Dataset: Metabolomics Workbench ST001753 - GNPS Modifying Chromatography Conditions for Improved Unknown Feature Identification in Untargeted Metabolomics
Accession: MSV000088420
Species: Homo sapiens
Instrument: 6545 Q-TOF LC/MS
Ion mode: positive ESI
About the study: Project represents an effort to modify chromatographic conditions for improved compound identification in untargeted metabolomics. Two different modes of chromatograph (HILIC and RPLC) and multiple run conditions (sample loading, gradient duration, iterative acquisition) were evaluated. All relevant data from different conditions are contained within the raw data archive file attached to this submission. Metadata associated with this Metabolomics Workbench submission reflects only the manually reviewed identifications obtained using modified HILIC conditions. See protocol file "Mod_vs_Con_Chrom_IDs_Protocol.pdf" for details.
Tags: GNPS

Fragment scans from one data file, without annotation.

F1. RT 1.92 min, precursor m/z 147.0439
Major [>20%]: 65.029 / 91.043 / 119.037. Minor [<20%]: 41.030 / 61.000 / 77.028 / 84.034 / 84.069 / 85.073 / 103.044.

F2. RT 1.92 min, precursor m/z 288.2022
Major [>20%]: 70.055 / 86.085 / 175.105. Minor [<20%]: 60.046 / 112.074 / 116.059 / 156.099 / 158.078 / 253.149 / 271.161.

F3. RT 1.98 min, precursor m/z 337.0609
Major [>20%]: 131.992 / 146.006 / 203.063 / 204.011 / 233.038 / 247.052 / 279.043. Minor [<20%]: 138.040 / 160.020 / 177.995.

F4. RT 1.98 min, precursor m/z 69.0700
Major [>20%]: 41.031. Minor [<20%]: 42.026 / 43.045 / 53.030 / 58.247.

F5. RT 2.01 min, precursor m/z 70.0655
Major [>20%]: 41.032 / 42.027 / 43.047 / 44.042 / 53.032 / 55.034 / 68.041. Minor [<20%]: 54.023 / 54.706.

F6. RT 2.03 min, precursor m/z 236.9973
Major [>20%]: 62.974 / 84.072 / 103.004 / 132.977 / 156.978. Minor [<20%]: 40.953 / 70.058 / 84.033 / 163.056 / 190.994.

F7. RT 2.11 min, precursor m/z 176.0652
Major [>20%]: 55.046 / 56.046 / 60.049 / 70.057 / 71.058 / 87.036 / 105.042 / 133.034 / 158.007. Minor [<20%]: 105.973.

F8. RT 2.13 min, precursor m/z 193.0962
Major [>20%]: 80.040 / 134.049. Minor [<20%]: 43.010 / 58.057 / 86.051 / 106.056 / 118.055 / 120.035 / 136.028 / 149.056.

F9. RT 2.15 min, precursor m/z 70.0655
Major [>20%]: 41.032 / 42.028 / 43.048 / 44.043 / 53.031. Minor [<20%]: 40.019 / 43.034 / 43.068 / 68.040.

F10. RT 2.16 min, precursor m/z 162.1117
Major [>20%]: 43.011 / 57.027 / 60.073 / 85.019 / 102.081 / 103.029. Minor [<20%]: 41.032 / 45.051 / 58.057 / 59.064.

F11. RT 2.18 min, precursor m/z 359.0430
Major [>20%]: 199.979 / 204.013 / 255.019 / 269.037 / 301.027. Minor [<20%]: 134.009 / 138.041 / 146.006 / 189.050 / 315.042.

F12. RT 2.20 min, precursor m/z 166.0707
Major [>20%]: 96.043 / 124.040 / 149.035. Minor [<20%]: 55.021 / 78.033 / 92.048 / 94.056 / 95.039 / 120.042 / 123.034.
